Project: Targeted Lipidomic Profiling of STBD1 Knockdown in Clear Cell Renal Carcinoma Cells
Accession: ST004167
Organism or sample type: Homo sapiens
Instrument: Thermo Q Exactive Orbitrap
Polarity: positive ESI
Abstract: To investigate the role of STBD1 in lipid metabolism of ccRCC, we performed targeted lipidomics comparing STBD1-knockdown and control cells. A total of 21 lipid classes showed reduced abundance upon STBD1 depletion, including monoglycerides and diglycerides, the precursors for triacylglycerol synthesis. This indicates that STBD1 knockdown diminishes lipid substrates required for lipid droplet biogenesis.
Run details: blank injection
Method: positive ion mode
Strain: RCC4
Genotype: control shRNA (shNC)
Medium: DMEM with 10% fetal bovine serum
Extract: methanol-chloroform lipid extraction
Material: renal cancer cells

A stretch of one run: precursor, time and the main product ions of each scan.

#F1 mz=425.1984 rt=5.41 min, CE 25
88.113 (100), 90.977 (78), 102.128 (53), 136.094 (34), 197.905 (44), 220.934 (66), 263.928 (43), 288.921 (74), 288.995 (41), 299.297 (38)

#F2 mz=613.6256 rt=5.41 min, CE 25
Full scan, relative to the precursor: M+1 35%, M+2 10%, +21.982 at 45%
256.265 (27), 274.206 (13), 284.295 (36), 312.326 (32), 340.358 (18), 343.219 (14), 343.794 (16), 469.984 (13), 579.583 (14), 613.627 (100)

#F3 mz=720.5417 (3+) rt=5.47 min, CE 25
87.045 (52), 97.484 (36), 115.076 (70), 117.091 (100), 175.133 (85), 184.073 (41), 233.176 (63), 477.291 (27), 491.616 (26), 592.343 (25)

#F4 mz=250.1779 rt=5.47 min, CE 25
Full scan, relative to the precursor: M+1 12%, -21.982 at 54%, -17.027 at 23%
241.988 (11), 250.178 (100)

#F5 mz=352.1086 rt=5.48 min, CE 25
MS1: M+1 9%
102.128 (100), 198.011 (14)

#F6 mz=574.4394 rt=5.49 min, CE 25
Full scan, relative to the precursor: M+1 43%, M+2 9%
77.426 (5), 88.113 (100), 97.483 (10), 194.698 (5), 211.525 (5), 211.707 (5), 268.597 (5), 308.304 (7), 330.315 (5), 349.497 (6)

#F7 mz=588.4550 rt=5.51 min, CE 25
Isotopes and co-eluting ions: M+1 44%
99.865 (3), 102.128 (100), 107.085 (3), 146.066 (3), 296.721 (3)

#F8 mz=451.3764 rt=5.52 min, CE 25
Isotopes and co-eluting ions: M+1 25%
75.480 (5), 97.480 (13), 97.486 (10), 114.796 (5), 143.050 (5), 157.717 (5), 323.789 (7), 451.376 (100)

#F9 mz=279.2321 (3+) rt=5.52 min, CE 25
80.949 (100), 81.071 (10), 90.977 (10), 95.086 (13), 97.480 (20), 97.486 (11), 121.101 (10), 149.023 (14), 261.222 (17), 279.232 (70)

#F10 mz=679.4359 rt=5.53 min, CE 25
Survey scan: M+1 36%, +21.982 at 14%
85.102 (23), 157.987 (22), 160.043 (92), 217.065 (100), 220.043 (51), 317.096 (25), 335.105 (95), 502.384 (55), 507.585 (25), 579.852 (70)

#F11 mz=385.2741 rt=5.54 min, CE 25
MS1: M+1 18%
82.966 (47), 93.070 (44), 105.070 (54), 126.970 (50), 145.049 (45), 189.978 (47), 240.742 (49), 266.892 (100), 316.870 (95)

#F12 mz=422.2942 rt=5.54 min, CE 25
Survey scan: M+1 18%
80.949 (6), 173.211 (5), 376.288 (31), 394.300 (100), 416.687 (6), 417.315 (10), 422.293 (58)

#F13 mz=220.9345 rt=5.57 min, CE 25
90.977 (100), 174.801 (3), 218.243 (3)

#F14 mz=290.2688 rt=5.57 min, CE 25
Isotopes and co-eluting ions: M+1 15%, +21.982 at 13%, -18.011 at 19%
90.977 (8), 122.081 (6), 170.120 (4), 242.248 (18), 290.269 (100)

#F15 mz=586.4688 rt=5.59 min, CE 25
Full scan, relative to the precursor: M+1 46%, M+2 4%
88.077 (2), 284.295 (58), 568.455 (1), 586.469 (100)

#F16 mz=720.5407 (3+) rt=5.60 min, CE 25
97.480 (99), 97.487 (48), 115.076 (48), 117.091 (100), 175.133 (58), 184.073 (54), 233.175 (39), 315.480 (29), 918.460 (32), 1184.450 (36)

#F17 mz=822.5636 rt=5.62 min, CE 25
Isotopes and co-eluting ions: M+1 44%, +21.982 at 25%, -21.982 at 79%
86.097 (17), 130.876 (8), 146.983 (12), 184.073 (100), 256.319 (9), 358.380 (7), 638.479 (11), 639.495 (71), 763.496 (35), 822.558 (19)

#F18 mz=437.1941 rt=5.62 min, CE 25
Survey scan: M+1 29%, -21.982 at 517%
97.479 (14), 97.486 (19), 115.116 (8), 129.330 (6), 133.714 (6), 136.248 (6), 154.489 (6), 173.670 (8), 437.193 (100)

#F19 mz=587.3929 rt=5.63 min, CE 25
130.164 (8), 197.941 (7), 284.295 (96), 285.298 (72), 295.674 (8), 587.389 (100)

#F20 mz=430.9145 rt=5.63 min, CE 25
81.633 (54), 96.174 (66), 97.482 (85), 158.964 (87), 226.951 (100), 376.757 (58)

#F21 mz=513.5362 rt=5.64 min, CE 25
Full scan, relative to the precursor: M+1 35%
256.264 (100), 284.295 (95), 513.536 (32)

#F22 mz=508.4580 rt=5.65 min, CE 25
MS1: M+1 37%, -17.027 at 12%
88.967 (34), 89.060 (100), 133.086 (53), 241.012 (35)

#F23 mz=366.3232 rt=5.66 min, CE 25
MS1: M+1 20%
92.057 (4), 97.482 (12), 98.437 (3), 140.788 (4), 185.979 (4), 366.323 (100)

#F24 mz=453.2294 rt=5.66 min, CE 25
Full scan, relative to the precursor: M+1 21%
102.128 (100), 185.869 (7), 269.791 (8), 284.734 (8), 327.905 (8), 367.809 (10), 390.220 (9)

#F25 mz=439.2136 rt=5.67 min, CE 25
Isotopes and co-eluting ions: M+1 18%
88.113 (33), 102.128 (100), 161.964 (12), 208.047 (13)

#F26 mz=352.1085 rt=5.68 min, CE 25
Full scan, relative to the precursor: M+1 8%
102.128 (100), 133.000 (5), 230.251 (5), 249.755 (5)

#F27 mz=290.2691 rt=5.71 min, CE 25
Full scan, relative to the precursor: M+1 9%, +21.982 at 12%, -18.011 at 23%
88.882 (5), 90.977 (8), 242.249 (9), 290.267 (100)

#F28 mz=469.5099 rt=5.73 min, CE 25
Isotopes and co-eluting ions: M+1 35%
119.073 (9), 212.238 (20), 230.248 (26), 240.269 (31), 251.306 (10), 256.263 (74), 258.279 (28), 284.294 (65), 372.967 (9), 469.510 (100)

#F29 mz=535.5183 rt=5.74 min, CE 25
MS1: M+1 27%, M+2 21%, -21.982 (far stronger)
76.949 (13), 96.256 (13), 97.482 (25), 116.094 (13), 163.743 (16), 171.675 (13), 173.392 (12), 246.622 (14), 535.515 (100)

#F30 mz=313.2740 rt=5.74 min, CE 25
81.071 (97), 85.865 (70), 109.101 (100), 235.170 (68), 307.803 (65), 313.271 (82)

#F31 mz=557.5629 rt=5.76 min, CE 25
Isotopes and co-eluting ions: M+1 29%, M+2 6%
81.105 (11), 89.013 (11), 256.264 (94), 284.295 (52), 312.327 (100), 357.111 (13), 384.174 (15), 474.166 (14), 485.293 (15), 508.974 (14)

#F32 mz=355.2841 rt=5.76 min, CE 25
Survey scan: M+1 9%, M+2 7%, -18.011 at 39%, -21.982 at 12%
172.218 (19), 231.105 (20), 313.994 (23), 331.366 (19), 355.284 (100)

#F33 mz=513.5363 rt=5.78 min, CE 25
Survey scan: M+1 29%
228.232 (50), 256.264 (100), 273.320 (6), 284.295 (94), 294.999 (6), 312.325 (46), 419.213 (6), 513.538 (42)

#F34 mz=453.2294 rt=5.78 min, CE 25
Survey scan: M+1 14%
79.278 (3), 81.888 (3), 97.481 (9), 102.128 (100), 102.768 (3), 103.192 (3), 138.890 (3), 186.358 (3), 313.560 (4)

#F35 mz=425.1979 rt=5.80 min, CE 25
88.113 (100), 90.977 (51), 102.129 (37), 153.809 (30), 156.094 (28), 173.818 (36), 220.934 (38), 288.923 (31), 314.111 (28), 387.162 (30)

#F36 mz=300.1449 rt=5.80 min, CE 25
97.481 (13), 119.433 (5), 300.145 (100)

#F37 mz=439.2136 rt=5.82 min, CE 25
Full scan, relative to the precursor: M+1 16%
83.021 (5), 88.113 (43), 102.128 (100), 364.097 (6)

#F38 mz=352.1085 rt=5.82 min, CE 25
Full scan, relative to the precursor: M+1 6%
78.240 (3), 82.474 (2), 83.861 (3), 97.480 (6), 97.486 (3), 102.128 (100), 149.718 (3), 180.950 (2), 223.481 (3)

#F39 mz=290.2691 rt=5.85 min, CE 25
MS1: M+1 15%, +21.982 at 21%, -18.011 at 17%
90.977 (15), 221.937 (6), 239.270 (7), 242.248 (13), 290.268 (100)

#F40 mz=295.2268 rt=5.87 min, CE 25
90.977 (75), 137.060 (49), 164.920 (74), 248.883 (43), 266.893 (100), 276.707 (46), 295.226 (60)

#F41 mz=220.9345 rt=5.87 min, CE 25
79.413 (8), 90.977 (100), 97.479 (13), 97.485 (17), 117.319 (7), 118.500 (8), 129.877 (8), 137.329 (7), 197.347 (9)

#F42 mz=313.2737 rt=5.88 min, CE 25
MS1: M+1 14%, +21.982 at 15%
88.441 (44), 97.480 (100), 97.485 (63), 157.339 (45), 198.663 (50), 313.273 (98)

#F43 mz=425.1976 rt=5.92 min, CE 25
88.113 (100), 90.977 (42), 114.838 (26), 242.907 (31), 265.921 (33)

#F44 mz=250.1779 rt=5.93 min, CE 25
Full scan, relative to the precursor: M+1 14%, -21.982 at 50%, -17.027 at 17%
162.138 (9), 164.932 (8), 241.988 (16), 250.178 (100)

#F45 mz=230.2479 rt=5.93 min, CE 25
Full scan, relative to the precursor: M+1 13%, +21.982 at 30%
85.682 (8), 97.484 (18), 102.794 (8), 230.248 (100)

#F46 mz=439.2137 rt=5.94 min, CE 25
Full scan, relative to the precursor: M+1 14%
88.113 (38), 97.480 (13), 97.486 (8), 102.128 (100), 113.285 (5), 272.581 (6)

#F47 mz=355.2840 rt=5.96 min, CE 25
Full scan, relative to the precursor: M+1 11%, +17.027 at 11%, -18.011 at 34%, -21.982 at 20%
81.071 (19), 287.283 (19), 301.680 (23), 355.284 (100)

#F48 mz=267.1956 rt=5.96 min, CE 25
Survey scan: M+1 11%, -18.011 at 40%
164.116 (50), 164.812 (50), 249.186 (92), 267.195 (100)

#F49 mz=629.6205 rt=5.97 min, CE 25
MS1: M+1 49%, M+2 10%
103.875 (5), 160.917 (5), 256.263 (100), 284.295 (89), 302.225 (5), 312.327 (25)

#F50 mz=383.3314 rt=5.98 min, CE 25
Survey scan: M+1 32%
97.480 (12), 97.485 (7), 160.550 (5), 172.214 (5), 236.613 (5), 291.488 (5), 383.330 (100)

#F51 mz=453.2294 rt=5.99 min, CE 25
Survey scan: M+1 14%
97.480 (5), 97.486 (3), 102.128 (100), 153.082 (3), 191.730 (2)

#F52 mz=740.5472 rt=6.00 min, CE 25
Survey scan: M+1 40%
88.113 (100), 97.483 (4)

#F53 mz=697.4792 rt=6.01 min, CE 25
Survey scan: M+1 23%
99.045 (22), 119.086 (100), 239.237 (32), 673.132 (26)

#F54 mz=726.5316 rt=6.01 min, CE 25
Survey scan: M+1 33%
89.091 (39), 92.912 (39), 96.962 (34), 119.086 (100), 155.807 (34), 184.074 (69), 222.787 (40), 422.002 (42), 464.669 (47)

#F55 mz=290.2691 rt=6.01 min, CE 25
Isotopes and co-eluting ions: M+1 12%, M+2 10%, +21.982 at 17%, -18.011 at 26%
192.149 (5), 211.114 (5), 242.248 (16), 290.268 (100)

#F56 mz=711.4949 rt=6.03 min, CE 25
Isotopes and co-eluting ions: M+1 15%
85.951 (37), 88.908 (40), 99.960 (36), 184.073 (100), 306.682 (42), 435.371 (43), 485.368 (45)

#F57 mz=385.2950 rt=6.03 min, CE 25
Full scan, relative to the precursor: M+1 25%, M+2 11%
83.086 (42), 95.086 (53), 111.045 (48), 123.118 (49), 129.055 (80), 239.237 (46), 385.293 (100)

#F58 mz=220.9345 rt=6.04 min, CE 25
90.977 (100), 203.179 (6)

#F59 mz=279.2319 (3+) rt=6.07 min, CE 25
80.949 (79), 90.977 (13), 95.086 (18), 97.483 (29), 141.127 (14), 243.213 (16), 261.221 (39), 279.232 (100), 464.305 (11), 763.495 (11)

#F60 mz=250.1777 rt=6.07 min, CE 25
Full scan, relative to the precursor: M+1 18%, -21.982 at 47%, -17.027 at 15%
127.018 (7), 223.977 (8), 241.988 (10), 250.178 (100)

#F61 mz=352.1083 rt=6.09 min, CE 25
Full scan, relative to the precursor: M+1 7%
102.128 (100), 107.146 (6), 138.052 (7), 192.179 (6)

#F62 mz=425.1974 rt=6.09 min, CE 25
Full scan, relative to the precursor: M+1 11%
88.113 (100), 90.978 (87), 148.097 (54), 182.095 (47), 220.934 (92)

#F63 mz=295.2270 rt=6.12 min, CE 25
164.921 (84), 266.892 (79), 277.216 (84), 295.224 (100)

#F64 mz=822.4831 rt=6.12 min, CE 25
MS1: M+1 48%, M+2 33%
86.098 (36), 90.997 (30), 184.074 (81), 288.924 (22), 486.996 (24), 579.895 (86), 582.829 (23), 822.477 (100)

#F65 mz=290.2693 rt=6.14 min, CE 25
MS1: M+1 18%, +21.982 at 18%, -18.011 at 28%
89.047 (5), 90.977 (9), 242.248 (14), 290.268 (100)

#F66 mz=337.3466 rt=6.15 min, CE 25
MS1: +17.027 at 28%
80.949 (33), 81.071 (32), 88.113 (63), 95.086 (30), 95.956 (17), 99.000 (16), 270.244 (19), 337.346 (100)

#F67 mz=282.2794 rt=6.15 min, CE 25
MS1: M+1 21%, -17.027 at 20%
77.539 (17), 85.710 (15), 91.568 (17), 97.480 (27), 97.485 (23), 116.703 (15), 127.907 (15), 177.455 (15), 247.243 (21), 282.278 (100)

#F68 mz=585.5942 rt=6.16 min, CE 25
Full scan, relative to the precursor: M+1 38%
133.086 (3), 134.980 (3), 156.877 (3), 256.264 (84), 256.290 (5), 274.130 (3), 284.264 (6), 284.295 (100), 312.326 (31), 574.467 (4)

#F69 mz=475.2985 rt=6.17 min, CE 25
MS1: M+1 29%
187.091 (4), 189.085 (4), 251.047 (14), 307.109 (43), 363.173 (100), 370.033 (4), 389.697 (4), 399.906 (4), 419.234 (12), 462.294 (4)

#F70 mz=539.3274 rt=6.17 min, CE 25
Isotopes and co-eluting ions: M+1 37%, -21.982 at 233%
83.058 (7), 114.866 (8), 284.834 (9), 441.216 (11), 497.280 (100), 539.323 (35)

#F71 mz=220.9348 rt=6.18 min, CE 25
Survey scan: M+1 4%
90.977 (100)

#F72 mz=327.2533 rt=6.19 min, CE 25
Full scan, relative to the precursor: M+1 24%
81.071 (36), 89.060 (48), 95.086 (65), 97.102 (32), 109.102 (59), 127.112 (42), 314.206 (36), 327.253 (100)

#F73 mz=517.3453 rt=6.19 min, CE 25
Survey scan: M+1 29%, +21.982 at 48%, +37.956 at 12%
102.885 (6), 144.895 (5), 307.109 (19), 363.172 (100), 419.235 (29)

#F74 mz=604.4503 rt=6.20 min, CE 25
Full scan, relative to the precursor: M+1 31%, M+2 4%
87.904 (13), 88.113 (100), 399.023 (12), 452.809 (13)

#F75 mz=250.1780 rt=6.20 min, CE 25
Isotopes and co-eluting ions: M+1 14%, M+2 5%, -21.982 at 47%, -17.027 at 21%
223.979 (7), 241.988 (9), 250.178 (100)

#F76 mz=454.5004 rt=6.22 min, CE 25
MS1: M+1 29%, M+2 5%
102.128 (6), 103.132 (4), 190.859 (2), 454.499 (100)

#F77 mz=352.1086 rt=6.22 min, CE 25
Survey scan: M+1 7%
102.128 (100), 147.932 (4), 168.976 (3), 285.697 (3)

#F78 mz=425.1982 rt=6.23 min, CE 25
88.113 (100), 90.977 (52), 220.934 (64), 312.282 (36)

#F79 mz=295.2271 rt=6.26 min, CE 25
164.921 (96), 266.894 (100), 277.215 (95), 295.226 (69)

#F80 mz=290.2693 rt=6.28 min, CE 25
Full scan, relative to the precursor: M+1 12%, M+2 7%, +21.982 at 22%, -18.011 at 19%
122.082 (6), 242.248 (16), 290.268 (100)

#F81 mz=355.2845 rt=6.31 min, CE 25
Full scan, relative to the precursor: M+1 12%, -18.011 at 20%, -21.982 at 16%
95.086 (25), 109.101 (25), 195.871 (19), 204.064 (20), 232.963 (24), 298.254 (23), 355.281 (100)

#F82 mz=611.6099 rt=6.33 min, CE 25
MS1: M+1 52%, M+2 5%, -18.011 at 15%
256.264 (67), 303.957 (8), 338.342 (100), 527.294 (7)

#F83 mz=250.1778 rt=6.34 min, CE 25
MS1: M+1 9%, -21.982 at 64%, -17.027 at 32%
148.121 (8), 148.814 (7), 240.738 (8), 241.988 (14), 250.179 (100)

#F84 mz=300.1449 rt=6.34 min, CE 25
194.065 (5), 204.896 (5), 211.999 (5), 287.811 (4), 300.145 (100)

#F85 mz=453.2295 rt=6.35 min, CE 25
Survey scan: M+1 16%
97.482 (9), 102.128 (100), 113.245 (3), 144.507 (3), 335.569 (4)

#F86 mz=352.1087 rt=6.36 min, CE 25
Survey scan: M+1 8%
102.128 (100), 150.944 (3), 206.930 (3), 254.109 (3), 331.010 (3)

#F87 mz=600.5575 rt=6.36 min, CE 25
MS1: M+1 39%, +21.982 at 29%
89.061 (4), 200.835 (2), 256.263 (12), 274.226 (2), 277.320 (2), 300.290 (22), 538.516 (10), 600.559 (100)

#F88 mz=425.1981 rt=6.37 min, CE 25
88.113 (100), 90.977 (74), 176.061 (33), 201.859 (42), 220.934 (65), 280.703 (39), 402.997 (34), 412.191 (39)

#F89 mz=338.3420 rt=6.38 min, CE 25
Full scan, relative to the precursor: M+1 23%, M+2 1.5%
83.086 (32), 88.113 (100), 95.086 (18), 97.102 (24), 109.102 (13), 111.117 (12), 149.132 (12), 303.305 (25), 321.316 (23), 338.341 (88)

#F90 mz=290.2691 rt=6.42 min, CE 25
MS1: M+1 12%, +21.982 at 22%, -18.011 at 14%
90.977 (8), 111.067 (7), 142.849 (6), 242.248 (16), 276.699 (7), 290.268 (100)

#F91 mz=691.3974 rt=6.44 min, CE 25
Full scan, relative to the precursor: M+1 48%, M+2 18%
82.080 (1), 85.874 (1), 184.074 (5), 256.274 (1), 283.293 (1), 359.270 (1), 691.397 (100)

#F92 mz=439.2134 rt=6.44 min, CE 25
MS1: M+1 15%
88.113 (29), 102.128 (100), 181.848 (5), 184.067 (4)

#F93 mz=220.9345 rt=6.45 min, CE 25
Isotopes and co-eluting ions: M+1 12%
90.977 (100), 95.994 (6), 101.070 (6)

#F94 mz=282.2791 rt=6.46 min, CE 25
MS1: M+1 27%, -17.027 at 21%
89.204 (23), 97.482 (33), 100.529 (22), 103.445 (25), 107.831 (22), 111.798 (21), 123.983 (22), 164.439 (23), 170.687 (23), 282.279 (100)

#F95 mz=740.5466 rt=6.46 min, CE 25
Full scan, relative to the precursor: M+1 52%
88.113 (100), 119.086 (4)

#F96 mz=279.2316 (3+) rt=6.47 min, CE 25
80.949 (100), 81.071 (12), 95.086 (24), 97.485 (15), 109.102 (14), 133.101 (13), 149.023 (18), 243.212 (16), 261.222 (17), 279.232 (99)

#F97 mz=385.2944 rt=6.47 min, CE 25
79.055 (54), 81.071 (53), 83.050 (100), 85.029 (43), 93.070 (65), 95.086 (68), 111.044 (59), 129.055 (91), 131.085 (51), 266.893 (60)

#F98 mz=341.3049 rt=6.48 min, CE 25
80.543 (33), 95.086 (39), 97.482 (100), 97.673 (35), 145.267 (40), 192.341 (35), 236.112 (39), 246.798 (45), 293.490 (34)

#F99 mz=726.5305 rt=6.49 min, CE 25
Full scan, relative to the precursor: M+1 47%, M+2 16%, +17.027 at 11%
111.044 (3), 119.086 (100), 129.055 (4), 133.065 (2), 135.080 (2), 184.073 (3), 385.294 (4), 519.369 (3), 653.437 (3)

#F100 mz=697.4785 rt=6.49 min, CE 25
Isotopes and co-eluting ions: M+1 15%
119.086 (100), 120.089 (4), 129.055 (4), 135.081 (3), 385.293 (2), 653.442 (4)
